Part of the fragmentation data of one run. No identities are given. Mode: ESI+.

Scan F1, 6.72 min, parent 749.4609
(89.060 1)  (133.087 3)  (155.099 1)  (177.114 2)  (247.207 1)  (291.233 1)  (683.417 3)  (683.920 2)  (684.424 1)  (691.401 1)
(691.897 1)  (746.448 1)  (746.955 1)  (749.459 100)

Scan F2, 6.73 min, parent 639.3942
(89.060 1)  (102.068 1)  (121.065 1)  (133.086 2)  (165.092 1)  (177.112 1)  (247.209 1)  (291.236 1)  (561.406 2)  (596.341 1)
(636.383 2)  (636.884 1)  (639.392 100)

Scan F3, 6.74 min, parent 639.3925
(89.059 1)  (121.065 1)  (133.086 1)  (177.112 1)  (247.208 1)  (291.236 1)  (561.406 1)  (596.337 1)  (636.382 1)  (636.886 1)
(639.391 100)

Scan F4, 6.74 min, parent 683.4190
(89.060 1)  (121.065 1)  (133.086 1)  (177.113 1)  (247.207 1)  (291.234 1)  (605.431 3)  (606.435 1)  (617.378 1)  (617.881 1)
(680.412 1)  (680.912 1)  (683.418 100)

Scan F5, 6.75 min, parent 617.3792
(89.060 1)  (121.065 1)  (133.087 1)  (177.113 1)  (247.208 1)  (477.994 1)  (540.011 2)  (558.024 1)  (614.368 2)  (614.872 1)
(615.373 1)  (617.377 100)

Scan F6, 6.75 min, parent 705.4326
(89.059 1)  (121.063 1)  (133.087 2)  (177.112 1)  (365.140 3)  (587.424 1)  (605.433 2)  (606.434 1)  (639.392 2)  (639.888 1)
(702.355 1)  (702.427 1)  (703.424 1)  (705.432 100)

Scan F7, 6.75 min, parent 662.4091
(89.059 2)  (121.064 3)  (133.086 5)  (177.113 2)  (247.209 2)  (595.366 2)  (658.898 2)  (659.400 3)  (662.408 100)

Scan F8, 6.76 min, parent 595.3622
(89.059 1)  (121.065 1)  (133.086 1)  (247.207 1)  (552.309 1)  (592.351 2)  (592.855 1)  (593.357 1)  (595.361 100)

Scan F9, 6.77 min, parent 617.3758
(121.065 1)  (133.085 1)  (393.973 1)  (455.992 1)  (475.998 1)  (477.995 1)  (540.011 4)  (558.021 1)  (614.366 2)  (614.700 1)
(614.865 1)  (615.036 1)  (615.371 1)  (617.375 100)

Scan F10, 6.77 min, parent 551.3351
(89.060 1)  (121.064 1)  (133.085 2)  (247.206 1)  (508.281 1)  (548.325 2)  (548.828 1)  (549.333 1)  (551.334 100)

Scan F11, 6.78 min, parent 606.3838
(89.059 8)  (133.086 15)  (177.112 8)  (233.072 9)  (247.206 8)  (407.209 13)  (451.236 11)  (495.261 12)  (573.348 100)  (573.851 48)
(574.350 21)  (581.332 14)  (581.833 11)  (603.349 11)

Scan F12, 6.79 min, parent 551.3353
(89.059 1)  (121.064 1)  (133.086 1)  (247.207 1)  (287.148 1)  (331.175 1)  (488.263 1)  (548.326 2)  (548.829 1)  (549.332 1)
(551.334 100)

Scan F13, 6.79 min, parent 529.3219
(89.060 1)  (121.064 1)  (133.085 1)  (177.112 1)  (247.207 1)  (271.153 1)  (287.147 1)  (419.229 1)  (486.267 1)  (507.294 1)
(526.314 3)  (526.816 2)  (527.315 1)  (529.321 100)

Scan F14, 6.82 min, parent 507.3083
(89.058 1)  (121.066 1)  (133.086 1)  (227.130 1)  (233.073 1)  (247.205 1)  (287.146 1)  (375.202 1)  (444.238 1)  (464.253 1)
(504.297 3)  (504.801 2)  (505.299 2)  (507.307 100)

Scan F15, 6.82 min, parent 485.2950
(89.057 1)  (102.068 1)  (121.065 3)  (147.080 1)  (243.120 1)  (271.155 1)  (331.176 1)  (375.200 1)  (419.223 1)  (479.248 1)
(482.282 5)  (482.788 5)  (483.287 1)  (485.293 100)

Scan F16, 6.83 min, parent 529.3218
(89.059 1)  (121.064 1)  (133.086 1)  (227.127 1)  (233.072 1)  (331.175 1)  (466.754 1)  (526.314 2)  (526.646 6)  (526.813 2)
(526.982 5)  (527.313 4)  (527.653 1)  (529.321 100)

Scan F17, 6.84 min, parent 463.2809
(89.059 3)  (121.064 3)  (133.085 3)  (186.087 3)  (287.150 3)  (379.164 4)  (397.177 5)  (415.190 3)  (433.197 4)  (435.219 3)
(460.273 6)  (460.777 5)  (461.286 5)  (463.280 100)

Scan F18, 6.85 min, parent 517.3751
(89.058 1)  (121.063 1)  (133.085 2)  (189.045 1)  (407.207 1)  (451.234 1)  (485.295 1)  (495.262 1)  (514.797 1)  (515.303 1)
(515.378 1)  (517.375 100)

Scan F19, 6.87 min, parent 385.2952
(385.179 13)  (385.295 100)

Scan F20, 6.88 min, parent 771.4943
(89.060 1)  (133.087 1)  (166.091 1)  (177.111 1)  (341.205 1)  (385.179 1)  (734.447 2)  (734.953 4)  (735.457 1)  (735.950 1)
(768.516 1)  (769.402 1)  (769.468 1)  (771.494 100)

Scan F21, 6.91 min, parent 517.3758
(133.086 1)  (385.182 1)  (395.139 1)  (454.174 1)  (515.279 1)  (515.323 1)  (515.367 1)  (517.375 100)

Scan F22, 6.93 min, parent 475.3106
(472.299 3)  (473.348 100)  (475.309 59)

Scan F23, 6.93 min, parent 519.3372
(89.060 2)  (516.324 2)  (517.375 68)  (519.337 100)

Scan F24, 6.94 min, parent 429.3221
(89.059 1)  (102.067 1)  (133.084 1)  (233.069 1)  (324.328 2)  (325.331 1)  (386.184 1)  (429.322 100)

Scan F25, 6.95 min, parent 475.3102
(89.060 2)  (133.086 2)  (413.149 1)  (472.299 5)  (472.803 4)  (473.349 64)  (475.309 100)

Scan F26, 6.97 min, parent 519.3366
(89.059 1)  (133.085 1)  (385.184 1)  (395.139 1)  (431.160 1)  (516.330 3)  (516.827 1)  (517.375 20)  (519.336 100)

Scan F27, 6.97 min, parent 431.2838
(189.043 2)  (233.070 3)  (428.273 6)  (428.775 10)  (429.322 100)  (431.282 97)

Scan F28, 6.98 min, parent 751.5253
(749.512 1)  (751.525 100)

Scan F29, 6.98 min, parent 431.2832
(89.061 2)  (102.068 3)  (133.086 4)  (233.072 4)  (277.096 2)  (313.179 1)  (406.756 2)  (428.273 8)  (428.775 9)  (429.322 67)
(431.283 100)

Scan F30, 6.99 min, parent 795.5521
(795.552 100)

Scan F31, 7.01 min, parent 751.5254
(751.525 100)

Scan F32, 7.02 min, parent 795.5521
(795.552 100)

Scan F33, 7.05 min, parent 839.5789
(837.558 1)  (839.578 100)

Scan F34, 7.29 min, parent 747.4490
(133.084 4)  (315.097 3)  (371.161 2)  (389.173 9)  (445.236 100)  (446.239 25)  (447.239 3)

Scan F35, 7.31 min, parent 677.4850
(184.073 2)  (365.138 1)  (619.451 1)  (675.456 1)  (677.485 100)

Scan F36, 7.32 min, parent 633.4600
(575.424 1)  (631.399 1)  (631.442 1)  (633.458 100)

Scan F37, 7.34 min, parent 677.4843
(184.072 3)  (325.195 1)  (365.137 1)  (619.440 2)  (620.448 1)  (675.395 1)  (675.467 1)  (677.486 100)

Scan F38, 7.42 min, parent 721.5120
(700.043 1)  (719.460 2)  (721.513 100)

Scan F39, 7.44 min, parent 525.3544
(89.060 2)  (133.085 2)  (339.288 2)  (445.265 3)  (525.353 100)

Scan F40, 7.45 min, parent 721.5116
(407.188 2)  (719.493 2)  (721.514 100)

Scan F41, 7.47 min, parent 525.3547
(89.059 3)  (133.085 3)  (177.113 2)  (339.288 4)  (522.346 2)  (525.354 100)

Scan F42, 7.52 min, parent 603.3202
(163.075 3)  (365.133 2)  (483.373 8)  (484.369 1)  (523.353 3)  (601.422 2)  (603.319 100)

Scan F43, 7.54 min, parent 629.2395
(189.011 6)  (261.110 33)  (262.112 5)  (409.130 22)  (410.134 8)  (507.204 21)  (508.211 10)  (545.402 7)  (546.410 25)  (547.417 12)
(592.379 6)  (626.338 7)  (627.413 5)  (629.241 100)

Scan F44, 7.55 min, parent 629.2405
(189.015 12)  (261.111 40)  (409.128 29)  (410.128 14)  (507.207 14)  (508.201 11)  (545.401 18)  (546.407 62)  (547.410 18)  (626.342 25)
(626.675 11)  (627.357 12)  (627.408 10)  (629.239 100)

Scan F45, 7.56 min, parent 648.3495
(133.084 4)  (337.107 11)  (338.107 6)  (527.394 12)  (528.407 5)  (645.373 3)  (648.350 100)

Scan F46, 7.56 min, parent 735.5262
(733.460 6)  (733.515 4)  (735.528 100)

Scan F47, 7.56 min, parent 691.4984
(571.419 4)  (631.423 3)  (670.358 3)  (688.477 5)  (689.474 3)  (691.499 100)

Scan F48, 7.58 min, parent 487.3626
(125.093 3)  (263.047 43)  (264.052 5)  (319.111 54)  (320.119 12)  (375.173 100)  (376.178 32)  (377.182 8)  (431.236 13)  (485.113 17)
(485.347 6)  (487.361 46)

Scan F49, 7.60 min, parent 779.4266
(89.058 1)  (133.085 1)  (659.473 2)  (777.490 1)  (777.533 2)  (779.425 100)

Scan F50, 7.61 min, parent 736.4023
(89.060 6)  (133.085 8)  (177.109 5)  (615.440 5)  (733.500 4)  (734.395 3)  (736.401 100)

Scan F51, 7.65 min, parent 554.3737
(551.636 4)  (554.373 100)

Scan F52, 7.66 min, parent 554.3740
(554.374 100)

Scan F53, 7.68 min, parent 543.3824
(117.091 99)  (256.260 73)  (313.201 75)  (389.246 100)  (505.343 71)

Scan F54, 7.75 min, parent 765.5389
(762.533 3)  (763.499 3)  (765.539 100)

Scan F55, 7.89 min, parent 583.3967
(365.137 1)  (581.293 1)  (581.412 1)  (583.396 100)

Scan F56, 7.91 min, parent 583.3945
(581.295 1)  (581.344 1)  (583.395 100)

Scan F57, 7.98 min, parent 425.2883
(80.945 5)  (425.288 100)

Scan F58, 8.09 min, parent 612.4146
(317.173 2)  (609.340 13)  (610.346 11)  (612.417 100)

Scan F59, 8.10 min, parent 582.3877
(180.990 6)  (582.389 100)

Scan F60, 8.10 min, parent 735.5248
(735.429 4)  (735.529 100)

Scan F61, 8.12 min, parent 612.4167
(64.978 1)  (179.069 1)  (259.032 1)  (283.261 1)  (315.094 1)  (317.176 2)  (609.347 6)  (609.841 2)  (610.346 4)  (612.416 100)

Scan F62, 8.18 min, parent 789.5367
(551.322 2)  (786.576 1)  (787.421 2)  (787.936 2)  (789.539 100)

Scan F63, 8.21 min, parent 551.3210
(449.252 15)  (450.253 4)  (451.267 8)  (477.250 12)  (493.245 3)  (495.258 5)  (496.261 2)  (549.312 6)  (551.320 100)

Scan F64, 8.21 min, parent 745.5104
(184.075 2)  (743.401 3)  (745.513 100)

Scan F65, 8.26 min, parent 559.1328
(223.062 2)  (261.147 2)  (355.066 2)  (559.131 100)

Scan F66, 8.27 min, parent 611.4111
(97.098 2)  (309.280 3)  (317.166 3)  (608.339 2)  (609.342 30)  (611.407 100)

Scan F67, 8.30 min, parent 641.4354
(325.200 5)  (641.435 100)

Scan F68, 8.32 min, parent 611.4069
(561.360 4)  (575.389 4)  (608.330 4)  (609.344 56)  (611.408 100)

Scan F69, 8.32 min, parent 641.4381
(325.200 3)  (639.388 2)  (641.437 100)

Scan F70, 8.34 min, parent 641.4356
(338.102 1)  (641.437 100)

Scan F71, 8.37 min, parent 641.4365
(639.364 1)  (639.451 1)  (641.436 100)

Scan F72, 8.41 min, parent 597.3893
(545.376 4)  (574.387 9)  (574.891 6)  (597.390 100)

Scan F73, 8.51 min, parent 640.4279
(325.193 2)  (638.370 2)  (638.501 2)  (640.428 100)

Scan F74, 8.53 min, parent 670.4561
(667.387 2)  (667.446 3)  (667.516 3)  (670.458 100)

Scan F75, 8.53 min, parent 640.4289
(637.458 5)  (638.439 5)  (640.427 100)

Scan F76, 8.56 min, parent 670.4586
(80.943 1)  (312.296 1)  (667.512 1)  (667.890 1)  (668.519 1)  (670.458 100)

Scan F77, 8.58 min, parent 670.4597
(667.419 1)  (670.459 100)

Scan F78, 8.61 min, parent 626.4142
(456.993 2)  (477.987 2)  (478.999 3)  (541.012 12)  (542.010 4)  (559.025 5)  (622.030 3)  (623.035 100)  (624.036 27)  (626.416 25)

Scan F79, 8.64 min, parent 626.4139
(331.955 2)  (393.971 2)  (394.974 3)  (414.977 3)  (477.990 4)  (478.993 6)  (540.014 3)  (541.010 11)  (542.018 2)  (559.018 6)
(622.036 3)  (623.034 100)  (624.035 31)  (626.415 13)

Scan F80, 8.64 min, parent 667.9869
(175.130 58)  (311.292 100)  (407.208 63)  (665.501 96)  (666.459 65)

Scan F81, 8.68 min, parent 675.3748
(317.169 6)  (337.106 6)  (365.137 14)  (366.145 6)  (671.963 18)  (672.466 13)  (673.496 10)  (675.378 100)

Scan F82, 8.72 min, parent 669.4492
(311.297 2)  (563.380 3)  (667.754 3)  (669.451 100)

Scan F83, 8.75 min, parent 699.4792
(617.454 1)  (699.478 100)

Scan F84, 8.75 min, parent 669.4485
(121.013 5)  (667.094 5)  (669.448 100)

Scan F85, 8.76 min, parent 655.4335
(337.102 4)  (445.283 4)  (503.322 4)  (603.406 4)  (632.430 10)  (653.437 4)  (655.436 100)

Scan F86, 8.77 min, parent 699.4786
(117.091 1)  (184.071 1)  (699.479 100)

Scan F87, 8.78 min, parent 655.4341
(337.107 2)  (338.111 3)  (632.431 4)  (632.927 4)  (652.447 3)  (655.435 100)

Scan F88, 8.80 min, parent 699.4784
(698.474 1)  (698.969 1)  (699.479 100)  (699.833 1)

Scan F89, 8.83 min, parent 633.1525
(223.065 1)  (224.064 1)  (225.061 1)  (268.994 1)  (281.055 1)  (301.061 1)  (343.021 1)  (355.068 1)  (356.075 1)  (357.067 2)
(358.067 1)  (373.099 1)  (633.151 100)

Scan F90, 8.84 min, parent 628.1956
(207.031 19)  (223.063 57)  (224.063 14)  (266.998 28)  (281.052 36)  (285.009 25)  (286.008 12)  (299.061 17)  (341.020 24)  (355.070 100)
(356.067 37)  (357.069 22)  (371.100 19)  (429.089 12)

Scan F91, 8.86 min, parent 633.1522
(190.901 3)  (355.066 3)  (356.075 4)  (357.070 6)  (630.459 4)  (631.423 3)  (633.152 100)

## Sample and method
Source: Homo sapiens
MS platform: maXis
Sample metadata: clinical group: pregnant; material: vaginal swab; treatment: after probiotic supplement; method: C18 RP-UHPLC, positive, Bruker maXis Impact
Dataset: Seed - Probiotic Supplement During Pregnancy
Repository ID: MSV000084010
